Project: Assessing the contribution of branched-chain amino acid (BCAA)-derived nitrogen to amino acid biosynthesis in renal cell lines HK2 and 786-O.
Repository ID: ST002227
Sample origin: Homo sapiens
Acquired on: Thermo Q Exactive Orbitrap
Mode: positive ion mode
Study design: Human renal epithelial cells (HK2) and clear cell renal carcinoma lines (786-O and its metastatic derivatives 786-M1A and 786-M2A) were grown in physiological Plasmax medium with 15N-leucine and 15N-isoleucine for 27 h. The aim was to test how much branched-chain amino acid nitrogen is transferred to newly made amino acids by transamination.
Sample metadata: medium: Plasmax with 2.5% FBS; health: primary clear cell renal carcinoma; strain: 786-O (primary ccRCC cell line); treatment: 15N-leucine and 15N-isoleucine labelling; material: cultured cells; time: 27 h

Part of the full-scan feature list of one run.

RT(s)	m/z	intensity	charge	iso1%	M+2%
118	212.085	2.8e5	-	-	-
118	275.102	2.5e5	-	-	-
118	445.163	1.7e5	-	-	-
118	101.115	1.5e5	-	-	-
118	323.010	1.3e5	-	-	-
118	236.148	1.0e5	-	-	-
118	350.289	1.0e5	-	-	-
119	275.135	1.8e5	-	-	-
119	213.093	1.7e5	-	-	-
119	584.354	1.6e5	-	-	-
119	284.967	1.4e5	-	-	-
119	132.065	1.4e5	-	-	-
119	306.253	1.4e5	-	-	-
119	129.102	1.2e5	-	-	-
119	284.169	1.2e5	-	-	-
119	348.027	1.2e5	-	-	-
121	168.945	2.1e5	-	-	-
121	436.216	1.3e5	-	-	-
122	190.031	5.7e5	-	-	-
122	168.122	4.6e5	-	-	-
122	282.278	3.5e5	-	-	-
122	273.090	2.3e5	-	-	-
122	202.085	1.4e5	-	-	-
122	366.283	1.3e5	-	-	-
122	266.159	1.1e5	-	-	-
123	300.288	1.3e6	1	21	-
123	185.128	8.7e5	-	-	-
123	253.153	7.7e5	-	-	-
123	207.058	4.1e5	-	-	-
123	298.273	3.9e5	-	-	-
123	139.004	2.5e5	-	-	-
123	313.002	2.3e5	-	-	-
123	225.132	1.6e5	-	-	-
123	115.123	1.4e5	-	-	-
123	333.248	1.3e5	-	-	-
123	144.101	1.2e5	-	-	-
123	389.256	1.1e5	-	-	-
125	151.096	1.4e6	-	-	-
125	172.096	1.4e6	1	11	-
125	145.097	7.0e5	-	-	-
125	142.097	1.5e5	-	-	-
125	141.090	1.3e5	-	-	-
125	192.086	1.3e5	-	-	-
125	237.169	1.1e5	-	-	-
125	170.096	1.1e5	-	-	-
125	433.282	1.0e5	-	-	-
126	326.377	9.5e5	-	-	-
126	206.138	6.1e5	-	-	-
126	167.086	1.6e5	-	-	-
126	88.112	1.3e5	-	-	-
126	275.257	1.2e5	-	-	-
126	262.989	1.1e5	-	-	-
126	344.297	1.1e5	-	-	-
126	269.052	1.1e5	-	-	-
126	157.097	1.0e5	-	-	-
127	229.060	1.7e5	-	-	-
127	175.107	1.4e5	-	-	-
127	330.993	1.4e5	-	-	-
127	179.127	1.3e5	-	-	-
127	124.075	1.2e5	-	-	-
127	297.153	1.1e5	-	-	-
128	171.014	7.8e5	-	-	-
128	268.973	3.9e5	-	-	-
128	334.080	2.8e5	-	-	-
128	134.993	2.8e5	-	-	-
128	261.191	1.3e5	-	-	-
128	109.064	1.1e5	-	-	-
130	303.154	5.7e5	1	17	-
130	153.003	2.7e5	-	-	-
130	327.380	2.5e5	-	-	-
130	110.060	2.1e5	-	-	-
130	205.117	1.5e5	-	-	-
130	232.060	1.2e5	-	-	-
130	188.066	1.1e5	-	-	-
131	298.096	3.4e5	-	-	-
131	105.036	2.9e5	-	-	-
131	208.132	1.9e5	-	-	-
131	464.085	1.6e5	-	-	-
131	87.026	1.6e5	-	-	-
131	232.016	1.3e5	-	-	-
132	139.017	4.3e5	-	-	-
132	213.089	2.1e5	-	-	-
132	231.071	1.7e5	-	-	-
132	199.045	1.4e5	-	-	-
132	237.001	1.2e5	-	-	-
133	277.138	3.4e5	-	-	-
133	232.165	1.8e5	-	-	-
133	307.015	1.4e5	-	-	-
133	202.179	1.3e5	-	-	-
133	198.067	1.2e5	-	-	-
133	219.048	1.2e5	-	-	-
133	300.129	1.1e5	-	-	-
135	121.039	5.0e5	-	-	-
135	234.019	2.0e5	-	-	-
135	167.092	1.5e5	-	-	-
135	86.096	1.3e5	-	-	-
135	306.122	1.2e5	-	-	-
135	280.019	1.2e5	-	-	-
135	142.116	1.1e5	-	-	-
136	259.128	2.8e5	-	-	-
136	104.107	1.1e5	-	-	-
136	614.481	1.0e5	-	-	-
137	274.909	2.0e5	-	-	-
138	98.984	6.2e5	-	-	-
140	302.125	1.9e5	-	-	-
142	128.953	1.3e6	-	-	-
145	234.917	3.5e5	-	-	-
146	332.184	4.0e5	-	-	-
146	144.927	1.3e5	-	-	-
147	310.234	3.1e5	-	-	-
147	439.380	1.1e5	-	-	-
148	105.953	1.3e5	-	-	-
150	388.225	1.5e5	-	-	-
152	177.077	1.7e5	-	-	-
152	251.174	1.4e5	-	-	-
152	82.052	1.3e5	-	-	-
152	139.086	1.0e5	-	-	-
153	276.195	5.5e5	1	19	-
153	198.184	2.6e5	-	-	-
153	103.955	2.5e5	-	-	-
153	405.198	2.5e5	-	-	-
153	147.983	1.9e5	-	-	-
153	364.340	1.7e5	-	-	-
153	266.171	1.3e5	-	-	-
153	338.265	1.1e5	-	-	-
155	237.910	4.2e5	-	-	-
155	156.138	3.8e5	-	-	-
155	313.174	3.5e5	-	-	-
155	151.032	2.6e5	-	-	-
155	262.143	2.6e5	-	-	-
155	335.156	2.3e5	-	-	-
155	452.392	1.9e5	-	-	-
155	260.221	1.7e5	-	-	-
155	264.158	1.1e5	-	-	-
156	227.174	6.0e5	-	-	-
156	233.094	5.8e5	-	-	-
156	302.304	3.8e5	-	-	-
156	212.164	3.1e5	-	-	-
156	240.170	2.8e5	-	-	-
156	365.276	2.7e5	-	-	-
156	350.325	2.2e5	-	-	-
156	434.337	2.0e5	-	-	-
156	570.455	2.0e5	-	-	-
156	496.419	1.7e5	-	-	-
156	522.353	1.6e5	-	-	-
157	230.150	1.1e6	-	-	-
157	402.231	1.0e6	-	-	-
157	306.180	9.8e5	-	-	-
157	202.179	9.6e5	-	-	-
157	315.263	8.9e5	-	-	-
157	229.060	7.7e5	-	-	-
157	284.133	7.4e5	-	-	-
157	247.165	7.0e5	-	-	-
157	145.031	6.4e5	-	-	-
157	316.283	5.3e5	-	-	-
157	323.009	5.0e5	-	-	-
157	225.133	4.9e5	-	-	-
157	252.143	4.7e5	-	-	-
157	282.278	4.6e5	-	-	-
157	372.185	4.4e5	-	-	-
157	496.338	4.3e5	-	-	-
157	344.991	4.2e5	-	-	-
157	334.294	4.1e5	-	-	-
157	267.144	4.0e5	-	-	-
157	285.130	3.9e5	-	-	-
157	446.257	3.8e5	-	-	-
157	166.097	3.7e5	-	-	-
157	302.146	3.5e5	-	-	-
157	291.154	3.3e5	-	-	-
157	216.122	3.3e5	-	-	-
157	214.252	3.3e5	-	-	-
157	318.299	3.3e5	-	-	-
157	256.164	3.2e5	-	-	-
157	280.164	3.1e5	-	-	-
157	184.133	3.1e5	-	-	-
157	127.086	2.7e5	-	-	-
157	260.148	2.6e5	-	-	-
157	252.158	2.5e5	-	-	-
157	230.174	2.4e5	-	-	-
157	142.097	2.3e5	-	-	-
157	400.242	2.2e5	-	-	-
157	380.335	2.2e5	-	-	-
157	342.201	2.2e5	-	-	-
157	157.097	2.2e5	-	-	-
157	416.211	2.1e5	-	-	-
157	313.020	2.1e5	-	-	-
157	183.101	2.1e5	-	-	-
157	216.158	2.1e5	-	-	-
157	202.143	2.0e5	-	-	-
157	193.133	1.9e5	-	-	-
157	118.065	1.9e5	-	-	-
157	225.122	1.8e5	-	-	-
157	84.063	1.7e5	-	-	-
158	188.127	1.2e6	-	-	-
158	275.109	1.2e6	-	-	-
158	316.135	1.2e6	-	-	-
158	167.086	1.1e6	-	-	-
158	524.052	1.1e6	-	-	-
158	109.058	1.1e6	-	-	-
158	204.122	1.1e6	-	-	-
